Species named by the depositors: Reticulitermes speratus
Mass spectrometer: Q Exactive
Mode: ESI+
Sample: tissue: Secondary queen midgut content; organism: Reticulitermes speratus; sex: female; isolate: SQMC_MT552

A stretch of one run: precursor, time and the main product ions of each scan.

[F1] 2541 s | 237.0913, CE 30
78.998/9%;
97.008/36%;
106.993/49%;
111.985/11%;
125.003/100%;
130.979/10%;
134.987/29%;
149.024/34%;
149.039/8%;
152.998/82%;
167.050/24%;
177.034/16%;
177.055/7%;
195.045/19%

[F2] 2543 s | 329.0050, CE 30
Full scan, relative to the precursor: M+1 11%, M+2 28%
98.985/100%;
159.042/11%;
174.993/8%;
176.990/4%;
184.970/11%;
227.017/4%

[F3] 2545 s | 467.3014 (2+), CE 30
73.029/8%;
80.055/8%;
87.044/18%;
89.060/100%;
91.590/12%;
91.595/12%;
102.068/18%;
115.076/6%;
127.956/6%;
133.086/99%;
155.100/13%;
177.112/23%;
221.138/9%;
361.067/7%

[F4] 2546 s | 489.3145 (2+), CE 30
80.055/9%;
87.045/15%;
89.061/100%;
91.592/27%;
102.068/12%;
124.081/7%;
133.086/79%;
146.094/10%;
155.099/7%;
177.112/39%;
203.131/7%;
327.252/13%;
338.923/7%;
691.185/7%

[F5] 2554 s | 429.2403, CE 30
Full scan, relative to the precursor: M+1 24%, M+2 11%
91.589/27%;
91.594/100%;
102.353/24%;
108.175/27%;
247.526/30%;
327.078/37%

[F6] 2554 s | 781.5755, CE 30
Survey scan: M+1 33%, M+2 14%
94.095/77%;
98.092/69%;
278.294/100%;
304.182/77%;
433.362/96%

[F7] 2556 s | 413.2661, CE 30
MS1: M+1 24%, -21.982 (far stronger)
168.993/10%;
171.005/11%;
186.936/12%;
208.958/18%;
210.972/12%;
226.968/20%;
251.003/79%;
251.025/11%;
269.014/100%;
311.062/57%;
413.265/22%

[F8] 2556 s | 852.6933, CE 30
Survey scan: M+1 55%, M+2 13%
67.055/65%;
69.071/41%;
81.071/38%;
83.086/100%;
95.086/44%;
97.102/76%;
109.102/98%;
173.118/34%;
265.252/31%;
376.675/26%;
409.684/27%;
479.659/27%;
801.022/31%;
802.796/29%

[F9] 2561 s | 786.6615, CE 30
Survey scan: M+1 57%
81.071/74%;
83.086/50%;
95.086/100%;
97.102/49%;
109.102/41%;
121.101/68%;
135.117/68%;
141.117/36%;
177.127/43%;
184.073/62%;
311.259/40%;
419.270/41%;
575.504/77%;
706.068/44%

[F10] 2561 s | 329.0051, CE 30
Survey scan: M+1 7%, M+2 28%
98.985/100%;
159.042/11%;
174.993/8%;
176.990/3%;
184.969/12%;
227.017/4%

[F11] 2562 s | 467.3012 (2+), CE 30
73.029/11%;
80.055/8%;
87.045/18%;
89.061/100%;
91.591/12%;
91.596/9%;
102.068/9%;
133.086/88%;
134.089/6%;
149.116/8%;
177.113/30%;
221.138/6%;
283.178/7%;
609.914/6%

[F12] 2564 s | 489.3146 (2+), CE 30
73.029/14%;
87.045/13%;
89.060/100%;
91.595/17%;
133.086/85%;
160.523/9%;
177.113/32%;
199.125/11%;
199.144/9%;
325.689/9%;
393.534/9%;
453.808/9%;
775.816/10%;
886.433/12%

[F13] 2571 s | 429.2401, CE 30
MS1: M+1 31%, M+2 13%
112.896/95%;
161.131/73%;
176.827/64%;
223.027/65%;
288.123/61%;
327.078/100%

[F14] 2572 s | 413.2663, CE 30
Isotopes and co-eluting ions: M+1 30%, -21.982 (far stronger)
70.088/7%;
78.986/8%;
116.872/7%;
123.025/8%;
208.957/10%;
210.972/10%;
226.967/35%;
251.003/88%;
269.015/100%;
273.142/8%;
311.061/39%;
320.271/9%;
413.264/16%

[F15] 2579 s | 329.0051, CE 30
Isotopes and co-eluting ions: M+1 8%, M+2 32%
98.985/100%;
159.042/12%;
174.993/8%;
176.990/4%;
184.970/11%;
227.017/5%

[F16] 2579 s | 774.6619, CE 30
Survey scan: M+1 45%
67.055/46%;
69.071/50%;
81.071/49%;
95.086/50%;
96.982/35%;
97.865/30%;
109.102/36%;
123.117/43%;
208.961/36%;
563.503/100%;
637.734/42%

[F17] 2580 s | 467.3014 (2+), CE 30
73.029/10%;
80.055/10%;
87.045/15%;
89.060/100%;
91.594/22%;
102.068/8%;
124.081/8%;
133.086/78%;
149.118/6%;
177.112/27%;
221.139/5%;
400.820/7%;
609.143/6%;
697.419/5%

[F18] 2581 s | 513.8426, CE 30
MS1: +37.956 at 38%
59.913/78%;
65.038/67%;
75.944/71%;
80.019/71%;
91.034/77%;
172.907/100%;
232.779/96%;
246.763/86%;
276.329/98%

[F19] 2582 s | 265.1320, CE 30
78.998/6%;
84.961/100%;
97.008/42%;
102.971/21%;
112.896/7%;
127.073/25%;
139.055/12%;
139.073/25%;
145.018/27%;
149.024/9%;
163.028/73%;
181.038/9%;
205.075/22%;
265.132/6%

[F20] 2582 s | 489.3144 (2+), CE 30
73.029/11%;
80.055/10%;
87.045/17%;
89.060/100%;
91.592/24%;
102.068/9%;
133.086/70%;
149.118/13%;
155.119/7%;
177.112/34%;
221.138/8%;
281.308/7%;
327.252/8%;
838.357/10%

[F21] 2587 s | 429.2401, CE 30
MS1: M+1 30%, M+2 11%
57.041/33%;
191.047/41%;
284.268/41%;
296.981/37%;
327.079/100%

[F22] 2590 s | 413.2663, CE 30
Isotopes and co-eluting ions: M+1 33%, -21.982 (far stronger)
114.894/10%;
117.866/10%;
183.913/15%;
208.957/18%;
226.967/29%;
251.004/74%;
269.014/100%;
311.060/59%

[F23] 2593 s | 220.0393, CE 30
57.071/12%;
87.045/15%;
90.977/100%;
136.953/17%;
177.129/17%;
202.821/18%;
205.160/31%

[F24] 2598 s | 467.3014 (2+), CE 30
73.029/9%;
80.055/13%;
87.045/16%;
89.061/100%;
91.592/16%;
102.068/14%;
107.071/9%;
133.086/67%;
155.099/10%;
177.112/34%;
221.140/8%;
246.528/6%;
399.210/6%;
446.418/6%

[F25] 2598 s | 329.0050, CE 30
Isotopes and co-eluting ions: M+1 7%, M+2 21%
98.985/100%;
159.042/11%;
174.993/12%;
176.990/4%;
184.969/11%;
227.017/4%

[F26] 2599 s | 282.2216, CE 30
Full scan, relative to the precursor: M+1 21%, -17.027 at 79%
112.897/6%;
113.108/6%;
135.155/6%;
148.082/5%;
179.095/6%;
223.064/6%;
225.044/9%;
282.222/100%

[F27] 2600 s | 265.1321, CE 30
78.998/7%;
84.961/100%;
87.045/4%;
97.008/36%;
102.971/21%;
127.073/26%;
139.055/13%;
139.073/24%;
145.018/22%;
149.024/9%;
163.028/70%;
181.038/14%;
205.075/27%;
223.086/5%

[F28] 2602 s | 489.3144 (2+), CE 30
73.029/7%;
89.060/100%;
91.592/24%;
99.475/7%;
102.068/11%;
107.071/7%;
133.086/68%;
177.113/27%;
267.593/6%;
327.253/7%;
345.586/7%;
444.050/7%;
666.130/7%;
848.352/8%

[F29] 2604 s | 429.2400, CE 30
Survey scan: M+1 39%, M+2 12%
53.058/69%;
81.075/70%;
84.939/76%;
90.977/69%;
199.050/74%;
218.178/88%;
236.801/77%;
255.175/100%;
387.142/100%

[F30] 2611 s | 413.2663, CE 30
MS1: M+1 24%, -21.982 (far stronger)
55.914/8%;
186.936/10%;
226.967/17%;
251.003/84%;
258.840/11%;
269.014/100%;
285.800/10%;
295.826/10%;
311.060/50%;
372.167/11%;
373.348/10%

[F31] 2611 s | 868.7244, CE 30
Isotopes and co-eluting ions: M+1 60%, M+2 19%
60.914/26%;
67.055/67%;
69.071/37%;
69.990/31%;
71.086/48%;
81.071/63%;
95.086/50%;
109.102/100%;
151.034/35%;
236.928/34%;
273.079/33%

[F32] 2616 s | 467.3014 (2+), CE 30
73.029/11%;
80.055/10%;
87.045/16%;
89.061/100%;
91.594/21%;
102.068/20%;
124.081/6%;
133.086/79%;
134.090/8%;
149.118/12%;
155.099/15%;
177.113/31%;
199.127/7%;
221.137/6%

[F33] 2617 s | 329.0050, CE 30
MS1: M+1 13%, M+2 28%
98.985/100%;
159.042/10%;
174.992/8%;
176.990/3%;
184.970/11%;
227.017/4%

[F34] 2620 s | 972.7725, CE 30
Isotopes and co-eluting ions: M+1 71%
70.979/28%;
81.071/54%;
97.102/37%;
109.102/100%;
125.097/40%;
135.859/35%;
173.118/40%;
274.238/32%;
438.309/34%

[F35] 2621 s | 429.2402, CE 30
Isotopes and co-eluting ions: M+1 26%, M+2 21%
146.013/54%;
193.793/54%;
239.295/63%;
261.200/66%;
327.078/100%;
373.088/68%;
387.234/58%

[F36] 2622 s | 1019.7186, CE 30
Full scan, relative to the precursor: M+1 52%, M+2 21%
142.190/69%;
197.023/68%;
273.992/81%;
318.833/77%;
641.897/83%;
658.869/85%;
763.670/81%;
785.150/100%;
960.287/90%

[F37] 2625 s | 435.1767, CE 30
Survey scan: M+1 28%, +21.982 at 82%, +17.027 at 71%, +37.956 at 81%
57.035/35%;
75.045/62%;
82.011/15%;
91.994/18%;
93.055/100%;
131.875/19%;
132.045/39%;
134.943/17%;
172.206/16%;
368.247/22%

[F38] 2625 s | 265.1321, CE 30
59.050/4%;
84.961/100%;
87.045/5%;
97.008/41%;
102.971/16%;
112.896/6%;
127.073/25%;
139.056/11%;
139.073/23%;
145.017/29%;
149.024/9%;
163.028/68%;
181.039/12%;
205.075/26%

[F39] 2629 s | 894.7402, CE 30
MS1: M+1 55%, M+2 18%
67.055/63%;
69.071/27%;
71.086/31%;
81.071/55%;
95.086/37%;
109.102/100%;
127.149/29%;
192.182/31%;
318.034/32%;
348.114/42%;
523.707/36%;
729.855/34%

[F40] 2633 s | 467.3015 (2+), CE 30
73.029/9%;
80.055/14%;
87.045/15%;
89.060/100%;
91.595/14%;
102.068/22%;
107.071/6%;
124.080/6%;
133.086/79%;
146.094/7%;
149.117/7%;
155.099/9%;
177.112/33%;
283.176/7%

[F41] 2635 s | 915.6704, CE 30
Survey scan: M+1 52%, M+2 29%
91.595/100%;
96.278/54%;
161.746/38%;
455.197/48%;
758.705/49%

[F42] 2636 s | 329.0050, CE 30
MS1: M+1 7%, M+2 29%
98.985/100%;
159.042/11%;
174.992/8%;
176.989/3%;
184.970/13%;
227.017/4%

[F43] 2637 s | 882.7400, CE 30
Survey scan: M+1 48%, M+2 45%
67.055/100%;
97.102/40%;
109.102/77%;
131.982/47%;
175.149/40%

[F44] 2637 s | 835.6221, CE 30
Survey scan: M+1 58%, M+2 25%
69.071/60%;
135.864/72%;
163.074/86%;
576.511/94%;
604.540/100%

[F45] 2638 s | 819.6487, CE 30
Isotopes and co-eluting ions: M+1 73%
60.903/38%;
157.991/41%;
218.955/47%;
351.695/46%;
819.641/100%

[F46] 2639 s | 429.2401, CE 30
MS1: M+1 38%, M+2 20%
53.895/31%;
74.875/34%;
79.071/38%;
83.042/35%;
84.945/38%;
132.095/36%;
231.278/39%;
327.079/100%;
381.703/42%;
425.426/39%

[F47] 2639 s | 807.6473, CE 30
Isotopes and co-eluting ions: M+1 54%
83.086/28%;
272.852/30%;
299.832/25%;
356.253/26%;
463.484/26%;
503.796/35%;
589.958/31%;
807.639/100%

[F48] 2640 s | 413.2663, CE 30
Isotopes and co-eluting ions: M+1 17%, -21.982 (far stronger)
147.946/8%;
154.975/8%;
208.956/10%;
226.967/31%;
251.004/74%;
269.014/100%;
285.220/10%;
311.061/62%;
366.300/9%;
405.201/10%;
413.268/14%

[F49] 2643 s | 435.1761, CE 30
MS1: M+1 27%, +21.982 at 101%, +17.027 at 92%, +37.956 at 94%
57.034/40%;
61.901/20%;
75.045/52%;
90.969/21%;
93.055/100%;
132.045/43%;
151.130/19%;
303.830/22%;
370.324/21%

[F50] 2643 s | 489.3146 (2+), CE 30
73.029/16%;
80.055/15%;
87.045/26%;
89.061/99%;
91.593/39%;
102.068/14%;
133.086/100%;
177.113/36%;
221.139/11%;
429.708/10%;
438.545/11%;
506.656/11%;
677.635/10%;
716.465/11%

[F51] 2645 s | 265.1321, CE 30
78.998/7%;
84.961/100%;
87.045/6%;
97.008/33%;
102.971/17%;
112.896/7%;
127.073/24%;
139.055/14%;
139.073/19%;
145.017/23%;
149.024/9%;
163.028/67%;
181.039/11%;
205.075/22%

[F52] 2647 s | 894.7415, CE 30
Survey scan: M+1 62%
67.055/82%;
67.880/65%;
81.071/83%;
90.110/59%;
95.086/73%;
109.102/100%;
128.903/50%;
136.057/74%;
272.774/60%;
286.738/65%;
397.043/59%;
525.509/59%;
695.169/67%

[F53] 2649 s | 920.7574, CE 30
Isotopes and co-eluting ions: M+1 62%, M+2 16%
67.055/77%;
68.893/47%;
69.071/65%;
81.071/100%;
95.086/76%;
109.102/79%;
143.901/52%;
149.133/48%;
162.032/49%;
244.767/55%;
455.883/53%;
520.044/58%

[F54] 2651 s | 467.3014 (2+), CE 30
73.029/15%;
80.055/7%;
87.045/13%;
89.061/100%;
91.593/17%;
102.068/6%;
124.081/9%;
133.086/85%;
155.099/8%;
177.112/34%;
221.139/7%;
441.271/7%;
543.531/6%;
784.851/6%

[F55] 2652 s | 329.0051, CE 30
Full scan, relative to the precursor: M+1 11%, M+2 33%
98.985/100%;
159.042/11%;
174.992/9%;
176.990/4%;
184.970/11%;
227.016/5%

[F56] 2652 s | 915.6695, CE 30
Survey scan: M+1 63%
63.918/74%;
73.967/68%;
89.012/75%;
380.945/84%;
500.570/78%;
520.984/100%

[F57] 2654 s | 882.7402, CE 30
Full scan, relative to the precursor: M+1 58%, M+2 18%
69.071/65%;
95.086/76%;
97.102/78%;
109.102/100%;
123.116/51%;
222.255/47%;
264.286/47%;
279.343/45%;
500.836/47%;
579.117/49%;
581.611/53%;
781.197/51%

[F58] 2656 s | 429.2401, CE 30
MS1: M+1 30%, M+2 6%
50.139/36%;
63.974/36%;
65.137/33%;
66.571/38%;
91.590/88%;
91.596/83%;
97.456/40%;
97.580/42%;
127.762/42%;
327.078/100%

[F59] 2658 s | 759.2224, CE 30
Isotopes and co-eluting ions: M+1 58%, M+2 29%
63.003/18%;
73.047/27%;
77.078/23%;
167.056/51%;
225.045/24%;
239.095/37%;
281.980/30%;
299.062/100%;
315.314/23%;
355.066/34%;
359.030/65%;
470.496/24%;
499.146/29%

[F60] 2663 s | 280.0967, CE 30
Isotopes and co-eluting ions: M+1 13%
57.071/8%;
118.943/8%;
135.946/30%;
136.954/6%;
149.024/100%;
150.027/18%;
153.956/19%;
160.990/10%;
177.992/9%;
179.000/15%;
191.070/6%;
205.016/5%;
209.081/11%;
221.047/9%

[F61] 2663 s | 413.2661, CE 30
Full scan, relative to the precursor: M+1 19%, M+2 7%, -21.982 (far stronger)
78.875/10%;
89.964/7%;
183.912/10%;
208.957/12%;
226.967/29%;
251.004/78%;
269.014/100%;
311.061/46%;
413.267/17%

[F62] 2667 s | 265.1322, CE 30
59.050/5%;
84.961/100%;
87.045/5%;
97.008/33%;
102.971/18%;
112.896/6%;
127.073/20%;
139.055/11%;
139.073/21%;
145.017/25%;
149.024/5%;
163.028/69%;
181.039/10%;
205.075/18%

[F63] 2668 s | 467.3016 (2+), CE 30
73.029/12%;
80.055/15%;
87.045/19%;
89.061/100%;
91.594/18%;
102.068/8%;
124.081/11%;
133.086/90%;
149.118/7%;
177.112/29%;
199.125/8%;
221.137/8%;
264.520/7%;
472.522/7%

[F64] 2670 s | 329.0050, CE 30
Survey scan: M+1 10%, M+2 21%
98.985/100%;
159.042/11%;
174.993/7%;
176.990/4%;
184.970/9%;
227.017/5%

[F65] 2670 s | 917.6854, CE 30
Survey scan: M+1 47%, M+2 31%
218.141/83%;
245.157/79%;
343.812/79%;
398.834/79%;
646.158/83%;
834.084/100%

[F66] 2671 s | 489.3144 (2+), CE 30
73.029/8%;
80.055/8%;
87.045/19%;
89.060/100%;
91.591/14%;
91.596/13%;
133.086/88%;
149.118/7%;
155.100/8%;
177.113/28%;
283.176/8%;
327.253/11%;
780.051/9%;
841.986/7%

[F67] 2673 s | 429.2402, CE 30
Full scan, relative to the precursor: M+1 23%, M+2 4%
106.056/48%;
126.045/56%;
327.077/100%;
341.987/53%;
381.927/59%;
410.427/63%

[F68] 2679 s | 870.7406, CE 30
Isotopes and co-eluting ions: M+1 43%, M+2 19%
67.055/54%;
71.086/100%;
81.071/48%;
109.102/69%;
172.884/64%;
230.128/53%;
336.961/67%;
418.725/56%;
435.250/69%;
523.470/69%

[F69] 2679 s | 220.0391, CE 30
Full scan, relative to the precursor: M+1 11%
87.044/37%;
90.977/100%;
91.960/32%;
115.076/47%;
118.943/37%;
135.946/36%;
148.058/33%;
169.079/32%;
205.160/56%

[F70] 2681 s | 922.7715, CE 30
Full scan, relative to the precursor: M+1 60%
67.055/83%;
81.070/52%;
93.071/34%;
95.086/42%;
97.102/45%;
105.114/33%;
109.102/100%;
130.081/28%;
294.795/29%;
307.964/28%;
360.123/31%;
581.308/33%;
639.340/35%;
919.390/32%

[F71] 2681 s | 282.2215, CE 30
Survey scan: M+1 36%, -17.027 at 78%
90.977/7%;
137.855/4%;
160.027/5%;
225.044/11%;
282.222/100%

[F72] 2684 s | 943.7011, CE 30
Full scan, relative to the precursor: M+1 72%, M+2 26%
180.164/62%;
222.752/63%;
267.780/100%;
517.020/91%;
517.892/77%;
643.614/68%

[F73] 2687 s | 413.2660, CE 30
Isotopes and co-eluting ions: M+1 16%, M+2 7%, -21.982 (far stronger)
90.978/10%;
92.086/8%;
192.964/8%;
208.957/13%;
212.233/8%;
226.967/34%;
251.004/85%;
253.022/10%;
269.013/100%;
287.025/19%;
311.062/41%;
368.980/9%;
370.910/9%;
413.267/18%

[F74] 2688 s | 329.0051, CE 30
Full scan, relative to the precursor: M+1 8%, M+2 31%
98.985/100%;
159.042/12%;
174.993/9%;
176.990/3%;
184.969/13%

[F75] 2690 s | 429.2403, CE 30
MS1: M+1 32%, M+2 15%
63.692/30%;
74.346/25%;
85.376/26%;
91.594/100%;
92.163/26%;
95.708/25%;
121.608/30%;
135.665/27%;
163.449/31%;
184.978/28%;
203.649/30%;
244.644/29%;
327.079/52%;
370.241/30%

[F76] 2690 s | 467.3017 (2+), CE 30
80.055/10%;
87.045/7%;
89.061/100%;
91.590/30%;
91.597/12%;
95.470/6%;
102.068/7%;
107.071/7%;
131.071/7%;
133.086/79%;
149.117/7%;
155.100/7%;
177.113/25%;
224.135/6%

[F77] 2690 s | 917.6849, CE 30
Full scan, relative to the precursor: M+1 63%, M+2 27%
73.350/14%;
75.291/12%;
91.593/100%;
116.563/13%;
209.082/14%

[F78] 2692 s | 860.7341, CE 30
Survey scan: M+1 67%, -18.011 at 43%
71.086/22%;
81.071/27%;
85.102/20%;
91.005/13%;
95.086/30%;
103.041/12%;
156.012/14%;
193.084/14%;
401.255/15%;
577.520/100%;
578.527/16%;
834.592/16%

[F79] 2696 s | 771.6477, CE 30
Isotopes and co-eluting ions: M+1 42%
67.925/32%;
171.821/39%;
198.113/37%;
210.864/40%;
345.993/47%;
373.931/44%;
412.364/40%;
593.288/43%;
771.642/100%

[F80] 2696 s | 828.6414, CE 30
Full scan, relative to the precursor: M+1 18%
67.014/69%;
68.041/69%;
82.937/81%;
351.380/100%;
418.295/83%;
639.713/86%;
805.258/96%

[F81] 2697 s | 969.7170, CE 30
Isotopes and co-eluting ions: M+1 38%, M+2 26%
113.006/75%;
123.162/87%;
139.082/85%;
234.170/87%;
238.798/95%;
421.747/100%;
736.216/93%

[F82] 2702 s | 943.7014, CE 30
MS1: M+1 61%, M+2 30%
88.024/68%;
90.108/62%;
105.032/65%;
107.948/69%;
110.902/61%;
247.239/77%;
540.359/78%;
873.898/100%

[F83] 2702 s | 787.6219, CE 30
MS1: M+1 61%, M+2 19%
184.075/100%;
190.815/71%;
203.170/78%;
253.233/77%;
275.774/77%;
404.186/85%;
679.175/89%;
707.115/97%;
781.565/85%

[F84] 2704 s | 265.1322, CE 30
84.961/100%;
87.044/5%;
97.008/28%;
102.971/19%;
112.897/8%;
127.073/17%;
139.056/11%;
139.073/17%;
145.018/18%;
149.024/6%;
163.028/55%;
181.040/9%;
205.075/18%;
223.086/4%

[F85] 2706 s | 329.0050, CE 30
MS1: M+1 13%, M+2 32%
98.985/100%;
159.042/12%;
174.992/9%;
176.990/4%;
184.970/14%;
227.017/5%

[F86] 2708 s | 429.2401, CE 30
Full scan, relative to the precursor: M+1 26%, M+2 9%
70.919/72%;
90.978/73%;
105.046/62%;
174.020/75%;
241.876/73%;
261.120/75%;
316.865/74%;
327.076/100%;
339.676/80%

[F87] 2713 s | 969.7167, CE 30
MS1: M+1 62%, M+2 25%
149.923/70%;
150.844/89%;
217.769/82%;
268.148/74%;
466.890/83%;
690.670/87%;
740.595/100%

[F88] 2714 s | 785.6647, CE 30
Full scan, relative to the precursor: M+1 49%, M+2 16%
58.001/34%;
62.033/33%;
95.086/44%;
129.064/42%;
140.901/45%;
184.073/51%;
192.147/39%;
203.901/43%;
261.296/44%;
785.666/100%

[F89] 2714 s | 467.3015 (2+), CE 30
73.029/15%;
80.055/6%;
87.045/10%;
89.061/100%;
91.589/7%;
91.595/28%;
102.068/7%;
124.081/9%;
133.086/73%;
134.090/6%;
175.096/6%;
177.113/26%;
199.127/8%;
923.339/5%

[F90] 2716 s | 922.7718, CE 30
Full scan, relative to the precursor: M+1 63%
67.055/35%;
69.071/41%;
71.086/43%;
81.071/90%;
83.086/48%;
85.102/36%;
95.086/84%;
109.102/100%;
111.118/31%;
121.102/59%;
283.342/34%;
560.423/37%;
918.419/37%

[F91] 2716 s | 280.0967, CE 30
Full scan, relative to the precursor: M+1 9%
57.071/7%;
90.977/5%;
118.943/6%;
135.946/24%;
136.954/6%;
149.024/100%;
150.027/16%;
153.956/17%;
160.990/9%;
177.993/7%;
179.000/14%;
191.071/7%;
209.081/7%;
221.047/8%
